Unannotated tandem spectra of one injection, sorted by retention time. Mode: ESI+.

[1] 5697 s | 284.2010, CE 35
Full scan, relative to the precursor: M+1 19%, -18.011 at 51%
156.110 (118), 157.062 (300), 168.141 (141), 182.097 (123), 184.065 (203), 185.071 (283), 186.146 (350), 198.103 (109), 199.092 (252), 200.070 (175), 242.268 (94), 256.233 (754), 266.221 (999), 267.190 (165)

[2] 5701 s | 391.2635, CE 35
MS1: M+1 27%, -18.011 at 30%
275.154 (77), 277.168 (144), 345.318 (26), 373.299 (999)

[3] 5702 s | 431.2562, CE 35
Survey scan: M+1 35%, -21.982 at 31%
169.078 (664), 245.187 (479), 263.297 (689), 271.261 (183), 311.370 (272), 317.228 (233), 343.221 (234), 375.341 (382), 387.224 (204), 397.282 (213), 399.184 (174), 412.370 (392), 413.368 (999), 414.414 (159)

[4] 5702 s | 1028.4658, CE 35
405.390 (105), 477.308 (109), 603.478 (108), 604.506 (40), 639.160 (65), 657.223 (81), 750.255 (75), 786.299 (67), 806.584 (56), 880.410 (134), 881.513 (999), 898.804 (136), 899.473 (293), 1010.058 (72)

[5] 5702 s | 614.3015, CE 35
223.087 (123), 268.953 (153), 355.183 (201), 356.173 (622), 357.151 (999), 358.240 (567), 359.162 (343), 372.925 (145), 374.114 (92), 425.254 (100), 569.572 (100), 578.533 (98), 595.566 (523), 596.519 (480)

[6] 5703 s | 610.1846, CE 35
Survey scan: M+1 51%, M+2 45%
221.081 (67), 267.049 (177), 268.040 (42), 281.147 (91), 282.209 (28), 285.041 (36), 355.106 (999), 356.123 (303), 371.073 (50), 415.168 (23), 550.502 (32), 576.988 (34), 592.572 (35), 593.408 (38)

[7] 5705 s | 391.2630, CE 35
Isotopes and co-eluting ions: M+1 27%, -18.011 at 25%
275.217 (54), 277.207 (163), 373.342 (999)

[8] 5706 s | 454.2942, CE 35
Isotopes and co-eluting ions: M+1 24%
202.183 (212), 207.201 (188), 209.124 (95), 225.233 (248), 227.163 (125), 243.018 (63), 253.242 (406), 270.130 (56), 380.446 (310), 391.344 (309), 394.260 (60), 422.238 (999), 435.358 (116), 436.307 (159)

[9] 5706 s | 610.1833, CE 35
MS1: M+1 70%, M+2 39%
221.046 (59), 267.022 (157), 268.056 (33), 281.095 (89), 282.275 (26), 285.015 (37), 355.096 (999), 356.123 (256), 371.010 (53), 415.146 (21), 592.518 (21)

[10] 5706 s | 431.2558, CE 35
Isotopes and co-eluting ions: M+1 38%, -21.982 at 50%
169.002 (655), 245.281 (325), 263.283 (693), 277.209 (106), 283.209 (111), 304.130 (105), 311.316 (260), 317.279 (249), 332.293 (108), 343.160 (198), 361.239 (158), 371.313 (126), 375.081 (318), 413.452 (999)

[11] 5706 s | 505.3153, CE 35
144.979 (58), 177.001 (999), 251.064 (33), 403.320 (21), 431.436 (20), 445.512 (24), 459.541 (23), 486.576 (45), 487.402 (129)

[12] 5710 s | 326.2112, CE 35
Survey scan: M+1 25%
182.130 (85), 184.068 (87), 198.061 (999), 212.109 (83), 226.126 (179), 227.076 (171), 228.055 (68), 240.171 (172), 266.171 (150), 268.226 (83), 283.222 (500), 284.252 (566), 298.372 (203), 308.310 (465)

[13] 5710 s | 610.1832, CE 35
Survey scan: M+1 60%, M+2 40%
221.107 (51), 267.105 (160), 281.151 (79), 285.065 (34), 355.114 (999), 371.094 (30), 577.036 (26), 591.559 (34)

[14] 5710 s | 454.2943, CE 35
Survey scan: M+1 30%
202.208 (250), 207.179 (164), 211.141 (84), 225.122 (265), 227.160 (135), 243.162 (125), 253.306 (284), 270.259 (82), 380.242 (344), 391.202 (206), 421.252 (140), 422.296 (999), 435.328 (217), 436.343 (168)

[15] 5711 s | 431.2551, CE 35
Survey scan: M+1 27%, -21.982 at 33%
168.945 (535), 181.053 (153), 245.239 (360), 263.329 (796), 277.221 (179), 343.109 (428), 357.047 (176), 371.407 (149), 375.298 (285), 385.196 (141), 389.424 (150), 412.394 (342), 413.368 (999), 414.431 (167)

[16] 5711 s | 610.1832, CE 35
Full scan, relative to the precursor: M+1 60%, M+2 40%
221.096 (68), 251.130 (39), 267.055 (215), 268.109 (120), 269.027 (89), 281.210 (99), 282.237 (62), 283.047 (40), 355.120 (837), 356.126 (999), 357.069 (543), 371.035 (46), 372.054 (44), 593.421 (136)

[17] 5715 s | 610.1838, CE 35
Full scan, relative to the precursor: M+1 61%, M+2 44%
221.053 (50), 267.120 (170), 281.119 (91), 284.995 (33), 355.103 (999), 371.129 (42), 549.356 (20), 577.111 (28), 592.656 (29)

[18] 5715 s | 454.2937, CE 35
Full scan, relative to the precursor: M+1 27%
202.215 (300), 207.174 (180), 225.103 (234), 227.139 (162), 243.075 (215), 253.132 (418), 257.166 (89), 380.257 (288), 391.342 (192), 394.234 (90), 421.472 (250), 422.333 (999), 435.375 (337), 436.331 (264)

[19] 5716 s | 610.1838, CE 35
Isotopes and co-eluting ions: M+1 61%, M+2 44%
221.049 (77), 267.014 (216), 268.011 (123), 269.104 (71), 281.100 (102), 282.105 (63), 283.045 (46), 355.156 (961), 356.114 (999), 357.098 (544), 372.128 (54), 415.184 (44), 593.461 (128), 594.418 (54)

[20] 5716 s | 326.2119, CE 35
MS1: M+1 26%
182.068 (142), 184.108 (112), 198.079 (999), 226.168 (209), 227.118 (205), 228.226 (86), 240.141 (211), 266.141 (201), 268.244 (163), 269.203 (246), 283.199 (489), 284.260 (572), 298.289 (224), 308.303 (598)

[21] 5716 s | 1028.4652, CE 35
405.326 (150), 477.351 (135), 603.441 (124), 639.488 (76), 657.245 (73), 711.356 (61), 750.437 (77), 786.293 (68), 806.475 (114), 880.796 (256), 881.625 (999), 899.514 (288), 953.137 (69), 1010.492 (80)

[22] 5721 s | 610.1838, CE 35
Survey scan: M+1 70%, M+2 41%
221.156 (54), 267.009 (176), 281.129 (80), 284.907 (33), 355.106 (999), 371.106 (43), 415.046 (21), 549.469 (22), 576.997 (21), 591.470 (32), 592.615 (23)

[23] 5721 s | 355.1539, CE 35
219.096 (148), 267.030 (660), 284.934 (142), 287.093 (999), 313.673 (63), 336.299 (109), 337.263 (97), 339.228 (30)

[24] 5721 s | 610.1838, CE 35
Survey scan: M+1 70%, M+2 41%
221.116 (54), 222.061 (43), 266.999 (186), 268.072 (95), 269.134 (78), 281.109 (81), 282.088 (78), 284.941 (48), 355.093 (871), 356.142 (999), 357.208 (462), 372.103 (62), 593.434 (122), 594.520 (42)

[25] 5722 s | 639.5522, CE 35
369.297 (170), 371.380 (114), 387.372 (225), 388.332 (103), 389.442 (719), 406.879 (610), 409.377 (160), 513.364 (162), 553.502 (119), 579.651 (118), 581.551 (104), 611.719 (153), 620.735 (241), 621.560 (999)

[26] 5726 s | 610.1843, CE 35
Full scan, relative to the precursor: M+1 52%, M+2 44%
221.157 (52), 267.021 (157), 268.155 (38), 281.050 (88), 282.211 (25), 285.036 (26), 355.112 (999), 356.100 (293), 370.993 (49), 576.931 (22), 592.523 (28), 593.551 (21)

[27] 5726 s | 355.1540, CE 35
219.102 (170), 267.028 (903), 269.134 (29), 284.947 (191), 287.100 (999), 313.668 (69), 326.360 (27), 331.062 (24), 336.272 (146), 337.387 (122), 339.216 (29)

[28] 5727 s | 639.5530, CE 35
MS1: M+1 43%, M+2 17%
205.183 (118), 369.253 (162), 371.309 (248), 387.224 (311), 389.259 (999), 406.937 (529), 553.445 (159), 565.411 (135), 579.336 (131), 607.544 (116), 611.600 (399), 620.628 (381), 621.579 (912), 622.499 (148)

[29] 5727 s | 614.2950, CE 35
268.983 (333), 282.122 (200), 283.241 (204), 284.315 (180), 352.242 (190), 355.241 (659), 356.251 (760), 357.104 (998), 358.109 (999), 359.144 (400), 553.568 (198), 568.481 (188), 595.461 (511), 596.652 (417)

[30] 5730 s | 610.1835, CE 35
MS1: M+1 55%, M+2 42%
221.180 (47), 266.995 (163), 268.135 (29), 281.111 (83), 282.227 (20), 284.996 (25), 355.099 (999), 356.118 (306), 371.052 (53), 415.127 (23), 576.969 (20), 592.553 (30), 593.521 (30)

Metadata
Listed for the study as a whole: Petroselinum crispum, blank sample
MS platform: LTQ-FT (Thermo Fisher Scientific)
Sample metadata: treatment: cultivation shelf grown, 34S labeled; tissue: root; organism: Petroselinum crispum; cultivar: Paramount
Study: LC-MS analysis of parsley
